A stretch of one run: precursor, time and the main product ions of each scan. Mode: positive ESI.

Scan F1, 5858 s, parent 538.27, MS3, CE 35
m/e | norm. int.
187.0865 | 0.080
336.1783 | 0.126
397.1434 | 0.045
425.2137 | 0.368
435.2592 | 0.119
453.2677 | 1.000
510.2835 | 0.542

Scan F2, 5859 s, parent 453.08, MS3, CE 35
m/e | norm. int.
129.0528 | 0.051
157.0203 | 0.056
187.0079 | 0.369
265.5020 | 0.041
279.1774 | 0.063
280.9510 | 0.076
303.0782 | 0.072
305.1995 | 0.113
331.3235 | 0.082
407.2574 | 0.120
408.1434 | 0.044
409.3810 | 0.064
423.4348 | 0.054
425.1988 | 1.000
435.1469 | 0.124

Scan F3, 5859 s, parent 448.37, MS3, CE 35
m/e | norm. int.
151.0759 | 0.084
182.1699 | 0.079
251.2633 | 0.121
292.3755 | 0.233
293.4454 | 0.897
294.3074 | 1.000
405.1831 | 0.478
421.3521 | 0.260

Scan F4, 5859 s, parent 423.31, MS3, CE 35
m/e | norm. int.
154.8287 | 0.044
173.0102 | 1.000
207.3815 | 0.049
283.2700 | 0.040
307.1266 | 0.136
324.9630 | 0.066
367.3181 | 0.210

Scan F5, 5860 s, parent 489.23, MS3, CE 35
m/e | norm. int.
157.3449 | 0.068
173.1046 | 0.052
203.2558 | 0.056
209.1873 | 0.092
215.2706 | 0.069
229.0760 | 0.322
233.0240 | 0.090
247.2140 | 0.139
259.3616 | 0.051
263.0934 | 0.083
265.1344 | 0.154
292.9842 | 0.480
369.2092 | 0.554
383.1288 | 1.000
471.3335 | 0.062

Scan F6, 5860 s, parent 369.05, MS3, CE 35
m/e | norm. int.
105.0142 | 1.000
117.2954 | 0.143

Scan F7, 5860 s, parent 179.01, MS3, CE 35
m/e | norm. int.
69.1875 | 0.162
72.8682 | 0.355
78.9873 | 0.286
80.9677 | 0.326
92.8340 | 0.063
94.9126 | 0.187
97.1142 | 0.426
107.0151 | 1.000
110.8839 | 0.116
119.0289 | 0.248
121.1062 | 0.254
137.1427 | 0.220
161.2346 | 0.689

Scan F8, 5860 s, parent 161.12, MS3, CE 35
m/e | norm. int.
90.9995 | 0.050
94.8899 | 0.419
105.0989 | 0.634
118.8625 | 1.000
133.0546 | 0.665

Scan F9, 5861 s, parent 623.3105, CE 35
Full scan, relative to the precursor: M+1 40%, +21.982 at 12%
m/e | norm. int.
453.1654 | 0.062
538.2833 | 1.000

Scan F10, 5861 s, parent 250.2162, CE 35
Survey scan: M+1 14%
m/e | norm. int.
78.9644 | 0.096
80.9578 | 0.046
91.0683 | 0.081
94.9506 | 0.282
98.0270 | 0.284
104.8605 | 0.082
106.9198 | 0.152
108.9646 | 0.087
119.0370 | 0.154
121.0472 | 0.049
122.9658 | 0.049
123.9858 | 0.096
133.0670 | 0.066
137.0065 | 0.048
151.9023 | 0.120
161.1210 | 0.182
165.9937 | 0.075
179.0251 | 1.000
194.1527 | 0.071
196.2476 | 0.302
232.2724 | 0.110

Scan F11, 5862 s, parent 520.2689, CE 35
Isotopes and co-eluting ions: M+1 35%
m/e | norm. int.
369.0532 | 0.116
489.1254 | 1.000
502.5487 | 0.048

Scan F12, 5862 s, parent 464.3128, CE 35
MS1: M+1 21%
m/e | norm. int.
423.2978 | 0.256
447.5258 | 0.179
448.3844 | 1.000

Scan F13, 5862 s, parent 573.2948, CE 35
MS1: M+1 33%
m/e | norm. int.
369.0775 | 0.085
489.2764 | 1.000
554.2936 | 0.054
555.3893 | 0.041

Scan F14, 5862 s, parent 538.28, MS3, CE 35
m/e | norm. int.
187.1229 | 0.082
336.2026 | 0.155
362.3010 | 0.060
397.1989 | 0.052
425.2801 | 0.342
435.2911 | 0.077
453.1605 | 1.000
510.3956 | 0.527

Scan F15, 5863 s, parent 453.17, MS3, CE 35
m/e | norm. int.
135.1235 | 0.091
186.9986 | 0.462
201.1322 | 0.122
223.1488 | 0.072
249.4451 | 0.185
267.4731 | 0.137
277.2525 | 0.101
305.0467 | 0.109
355.0916 | 0.049
397.2197 | 0.064
407.3355 | 0.057
411.4886 | 0.043
425.2937 | 1.000
435.4239 | 0.083

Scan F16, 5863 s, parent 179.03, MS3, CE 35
m/e | norm. int.
73.1693 | 0.190
80.7109 | 0.256
82.9229 | 0.346
85.0319 | 0.257
94.8683 | 0.072
107.1454 | 0.909
109.0258 | 0.265
118.9234 | 1.000
133.0155 | 0.551
161.2859 | 0.946

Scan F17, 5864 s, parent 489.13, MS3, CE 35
m/e | norm. int.
184.9769 | 0.070
203.0883 | 0.177
206.9681 | 0.078
207.6639 | 0.067
209.2570 | 0.192
215.1505 | 0.093
229.0496 | 0.279
231.0305 | 0.050
233.1016 | 0.075
247.0982 | 0.140
262.8694 | 0.093
265.1353 | 0.168
293.1480 | 0.383
350.9619 | 0.094
369.1520 | 0.532
383.2198 | 1.000

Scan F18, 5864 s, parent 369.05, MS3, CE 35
m/e | norm. int.
105.1373 | 0.504
125.1843 | 0.124
172.8622 | 0.165
202.8643 | 0.355
223.3636 | 0.467
249.2341 | 0.362
263.0948 | 0.478
332.9395 | 0.451
351.0052 | 1.000

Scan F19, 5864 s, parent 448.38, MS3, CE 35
m/e | norm. int.
154.9616 | 0.236
194.8069 | 0.093
196.1918 | 0.154
236.9054 | 0.072
251.0364 | 0.509
276.2016 | 0.189
278.8642 | 0.157
292.3770 | 0.890
293.3417 | 0.275
294.4767 | 1.000
320.9648 | 0.058
348.8763 | 0.087
405.4417 | 0.202
418.3366 | 0.127

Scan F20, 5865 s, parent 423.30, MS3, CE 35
m/e | norm. int.
173.0347 | 1.000
373.6422 | 0.374

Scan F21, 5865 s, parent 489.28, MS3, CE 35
m/e | norm. int.
169.1743 | 0.095
172.9424 | 0.041
202.7489 | 0.041
209.1844 | 0.147
215.1561 | 0.094
229.0103 | 0.144
231.0146 | 0.049
247.1502 | 0.119
262.9180 | 0.060
264.9860 | 0.051
293.0981 | 0.545
339.4037 | 0.043
369.1099 | 0.445
369.8144 | 0.053
383.1846 | 1.000

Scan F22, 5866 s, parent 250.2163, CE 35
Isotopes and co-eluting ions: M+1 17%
m/e | norm. int.
92.8996 | 0.068
94.8594 | 0.327
96.9619 | 0.070
97.9432 | 0.163
104.9335 | 0.074
106.8762 | 0.146
108.9722 | 0.069
118.9392 | 0.161
123.9674 | 0.125
133.0487 | 0.061
152.0980 | 0.147
161.0868 | 0.250
179.0849 | 1.000
196.1711 | 0.379
232.2023 | 0.091

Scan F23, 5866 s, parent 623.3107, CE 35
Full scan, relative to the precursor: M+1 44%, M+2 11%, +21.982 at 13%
m/e | norm. int.
453.1281 | 0.087
538.2684 | 1.000
539.3307 | 0.687

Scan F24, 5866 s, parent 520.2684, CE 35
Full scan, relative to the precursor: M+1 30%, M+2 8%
m/e | norm. int.
293.1689 | 0.040
369.1825 | 0.078
489.2347 | 1.000

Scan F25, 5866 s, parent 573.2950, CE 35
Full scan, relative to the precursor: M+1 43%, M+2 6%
m/e | norm. int.
368.9294 | 0.066
488.4478 | 0.111
489.1709 | 1.000

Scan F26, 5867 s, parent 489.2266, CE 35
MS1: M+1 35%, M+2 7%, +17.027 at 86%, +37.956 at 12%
m/e | norm. int.
160.9615 | 0.050
202.9436 | 0.075
209.2166 | 0.185
214.8875 | 0.121
224.9637 | 0.072
228.9817 | 0.290
233.0721 | 0.100
244.9174 | 0.046
247.1176 | 0.222
262.9482 | 0.081
265.1434 | 0.253
281.3313 | 0.046
293.1489 | 0.596
367.3436 | 0.082
369.2073 | 0.637
383.1281 | 1.000
427.3733 | 0.300
428.5031 | 0.132
444.4328 | 0.048
445.4035 | 0.241
446.3641 | 0.065
457.4057 | 0.042
471.4335 | 0.576

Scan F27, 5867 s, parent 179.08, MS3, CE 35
m/e | norm. int.
68.6934 | 0.075
73.0567 | 0.197
95.0224 | 0.760
97.1279 | 0.071
104.9300 | 0.779
106.6804 | 0.075
118.9059 | 0.617
121.0052 | 0.138
161.1328 | 1.000
162.2554 | 0.096

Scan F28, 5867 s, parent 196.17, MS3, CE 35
m/e | norm. int.
69.9482 | 0.333
123.3034 | 1.000

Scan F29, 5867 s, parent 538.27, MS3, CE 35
m/e | norm. int.
187.1022 | 0.150
281.1812 | 0.043
305.1730 | 0.051
336.2250 | 0.092
362.5413 | 0.098
425.2483 | 0.189
453.1172 | 1.000
453.9134 | 0.054
510.3054 | 0.313
511.4014 | 0.064

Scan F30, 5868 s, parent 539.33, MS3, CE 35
m/e | norm. int.
187.1064 | 0.091
196.7049 | 0.082
303.0481 | 0.089
398.2902 | 0.058
399.3452 | 0.048
416.0970 | 0.045
426.3322 | 0.196
453.2058 | 0.114
454.1802 | 1.000
456.5378 | 0.047
511.4155 | 0.405

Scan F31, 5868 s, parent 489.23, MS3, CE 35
m/e | norm. int.
143.1767 | 0.084
145.4770 | 0.045
157.1776 | 0.182
185.0746 | 0.218
203.2672 | 0.331
207.2381 | 0.085
209.1463 | 0.078
229.0927 | 0.280
230.9262 | 0.083
247.0484 | 0.112
262.9800 | 0.109
265.1984 | 0.182
289.0492 | 0.064
293.0751 | 0.695
369.2367 | 0.417
383.2447 | 1.000

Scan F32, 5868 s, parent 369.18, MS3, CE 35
m/e | norm. int.
104.9284 | 0.681
119.2145 | 0.076
193.0359 | 0.058
202.8563 | 0.174
249.3530 | 0.591
263.1987 | 1.000

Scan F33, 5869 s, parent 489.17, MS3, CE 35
m/e | norm. int.
142.8105 | 0.075
162.6865 | 0.083
196.9522 | 0.139
203.1744 | 0.160
209.1747 | 0.146
215.3830 | 0.075
229.1798 | 0.173
247.1182 | 0.188
262.9810 | 0.169
265.0976 | 0.123
293.1786 | 0.997
369.0632 | 0.534
383.1775 | 1.000
471.4158 | 0.073

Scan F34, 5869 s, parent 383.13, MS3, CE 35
m/e | norm. int.
119.0782 | 0.388
229.0450 | 1.000
365.0190 | 0.210

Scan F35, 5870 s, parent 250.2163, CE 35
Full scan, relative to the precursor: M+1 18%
m/e | norm. int.
79.0144 | 0.071
80.9582 | 0.080
90.9405 | 0.066
92.9336 | 0.086
94.9112 | 0.360
95.9210 | 0.064
96.9554 | 0.137
97.9338 | 0.295
98.9584 | 0.046
104.9202 | 0.088
106.9866 | 0.136
109.0095 | 0.083
119.0086 | 0.141
121.1167 | 0.058
123.0001 | 0.062
123.9464 | 0.142
133.1503 | 0.071
137.1206 | 0.075
152.0418 | 0.138
161.0431 | 0.198
162.1513 | 0.079
179.0428 | 1.000
180.1432 | 0.392
181.0222 | 0.045
196.2401 | 0.270
222.1760 | 0.071
232.2099 | 0.141
233.2799 | 0.055

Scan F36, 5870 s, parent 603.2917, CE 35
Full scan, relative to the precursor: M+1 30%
m/e | norm. int.
197.0560 | 0.057
245.1922 | 0.054
269.2950 | 1.000
287.2371 | 0.718
317.1983 | 0.231
339.3479 | 0.058
343.1324 | 0.041
361.3566 | 0.816
403.4561 | 0.050
441.2385 | 0.113
449.4595 | 0.066
463.3597 | 0.048
514.3444 | 0.062
571.4303 | 0.088
585.2364 | 0.811

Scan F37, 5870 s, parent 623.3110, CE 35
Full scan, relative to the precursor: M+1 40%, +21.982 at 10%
m/e | norm. int.
251.2326 | 0.050
453.0601 | 0.104
454.0791 | 0.048
510.3301 | 0.059
511.3815 | 0.041
538.2823 | 1.000
539.2449 | 0.833

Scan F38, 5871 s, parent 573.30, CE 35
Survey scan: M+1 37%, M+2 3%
m/e | norm. int.
369.1035 | 0.060
489.2640 | 1.000
555.3802 | 0.135

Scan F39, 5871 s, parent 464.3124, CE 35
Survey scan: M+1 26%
m/e | norm. int.
446.3482 | 1.000

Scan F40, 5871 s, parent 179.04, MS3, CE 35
m/e | norm. int.
72.9249 | 0.091
78.7568 | 0.097
81.0525 | 0.151
94.9216 | 0.290
96.8606 | 0.064
104.9418 | 0.079
106.9112 | 0.248
109.1081 | 0.170
119.1562 | 0.249
120.8772 | 0.144
122.9165 | 0.141
133.0751 | 0.137
150.3721 | 0.057
161.1172 | 1.000

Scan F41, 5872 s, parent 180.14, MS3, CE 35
m/e | norm. int.
90.9297 | 0.237
92.6582 | 0.127
95.0471 | 0.632
96.9670 | 0.998
97.9291 | 1.000
106.1695 | 0.378
107.4684 | 0.073
151.1283 | 0.095
162.3431 | 1.000

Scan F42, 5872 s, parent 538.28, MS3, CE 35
m/e | norm. int.
187.0711 | 0.100
331.1621 | 0.052
336.2686 | 0.119
388.1992 | 0.056
397.0598 | 0.071
425.2657 | 0.317
435.2213 | 0.098
453.1235 | 1.000
454.3290 | 0.041
510.4233 | 0.494
511.3756 | 0.059
520.4316 | 0.061

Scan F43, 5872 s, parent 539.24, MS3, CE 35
m/e | norm. int.
186.9268 | 0.079
305.2112 | 0.093
332.0407 | 0.061
336.3556 | 0.068
337.3314 | 0.124
371.3375 | 0.059
390.3380 | 0.053
397.1728 | 0.080
398.0864 | 0.055
425.4509 | 0.274
426.3010 | 0.357
435.4771 | 0.059
436.2938 | 0.171
453.2756 | 0.638
454.2840 | 1.000
510.4178 | 0.288
511.3487 | 0.742

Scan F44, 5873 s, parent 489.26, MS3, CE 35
m/e | norm. int.
141.1130 | 0.165
145.2025 | 0.134
156.7568 | 0.048
177.9553 | 0.283
185.1873 | 0.087
190.8898 | 0.113
191.8151 | 0.113
203.1532 | 0.122
206.8949 | 0.184
209.3168 | 0.357
228.8946 | 0.508
233.2234 | 0.170
247.0383 | 0.145
265.0765 | 0.413
293.2017 | 0.443
305.0201 | 0.219
343.9582 | 0.284
365.1989 | 0.145
369.4061 | 0.569
382.7271 | 0.341
383.3666 | 1.000
426.8990 | 0.253

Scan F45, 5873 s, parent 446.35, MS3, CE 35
m/e | norm. int.
292.3345 | 1.000

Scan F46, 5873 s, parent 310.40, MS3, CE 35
m/e | norm. int.
94.9770 | 0.054
100.0081 | 0.106
114.1079 | 0.090
137.2945 | 0.078
151.1790 | 0.057
163.9631 | 0.084
214.5067 | 0.121
217.2767 | 0.054
228.4964 | 0.059
266.4842 | 0.162
292.3550 | 1.000
308.4229 | 0.073

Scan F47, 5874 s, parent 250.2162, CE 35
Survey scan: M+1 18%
m/e | norm. int.
71.9997 | 0.049
78.9467 | 0.123
80.9280 | 0.078
91.0920 | 0.065
93.0190 | 0.073
94.9021 | 0.359
96.0257 | 0.089
96.9683 | 0.126
97.9413 | 0.371
104.9806 | 0.080
107.0018 | 0.158
109.0770 | 0.087
119.0987 | 0.231
119.9893 | 0.061
121.0539 | 0.064
123.9971 | 0.093
133.1343 | 0.095
152.0096 | 0.132
153.1759 | 0.048
161.1423 | 0.214
162.1263 | 0.101
179.0703 | 1.000
180.1204 | 0.355
196.2217 | 0.307
197.2218 | 0.091
223.2740 | 0.065
232.1933 | 0.124
233.2175 | 0.094

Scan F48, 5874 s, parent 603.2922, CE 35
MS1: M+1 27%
m/e | norm. int.
189.0807 | 0.081
199.0338 | 0.048
216.9429 | 0.047
243.2322 | 0.045
285.3544 | 0.040
287.2983 | 0.650
299.0322 | 0.074
317.1391 | 0.159
335.0841 | 0.115
361.4409 | 1.000
390.3843 | 0.049
400.9879 | 0.071
441.2368 | 0.288
449.3582 | 0.045
467.3212 | 0.044
489.7204 | 0.043
584.7049 | 0.220
585.3748 | 0.514

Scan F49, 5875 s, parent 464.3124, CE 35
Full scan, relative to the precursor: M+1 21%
m/e | norm. int.
292.2860 | 0.045
310.3625 | 0.310
446.4095 | 1.000

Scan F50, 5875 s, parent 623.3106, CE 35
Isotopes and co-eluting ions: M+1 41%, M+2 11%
m/e | norm. int.
251.1771 | 0.106
312.2713 | 0.067
313.2198 | 0.051
453.2285 | 0.081
510.3368 | 0.108
511.3970 | 0.070
538.2729 | 1.000
539.2845 | 0.799

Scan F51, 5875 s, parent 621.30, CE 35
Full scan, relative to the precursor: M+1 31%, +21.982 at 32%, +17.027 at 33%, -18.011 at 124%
m/e | norm. int.
235.0302 | 0.129
250.2609 | 0.129
271.1534 | 0.054
283.0699 | 0.065
287.0533 | 0.083
302.8732 | 0.070
322.8631 | 0.075
325.3242 | 0.062
335.1680 | 0.081
343.8961 | 0.261
357.0686 | 0.059
361.3563 | 0.323
365.2653 | 0.069
367.9440 | 0.068
461.8954 | 0.120
517.3071 | 0.078
520.5943 | 0.055
537.2116 | 0.072
538.4803 | 0.196
550.6910 | 0.068
560.0297 | 0.079
567.8295 | 0.074
575.2859 | 0.084
585.4036 | 0.141
603.1135 | 1.000
603.7222 | 0.092
604.4374 | 0.169
607.0704 | 0.066

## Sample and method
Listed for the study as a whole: food metagenome, blank sample
Mass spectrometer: LTQ-FT (Thermo Fisher Scientific)
Run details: organism: food metagenome; food: Pork sausage Vienna
Study: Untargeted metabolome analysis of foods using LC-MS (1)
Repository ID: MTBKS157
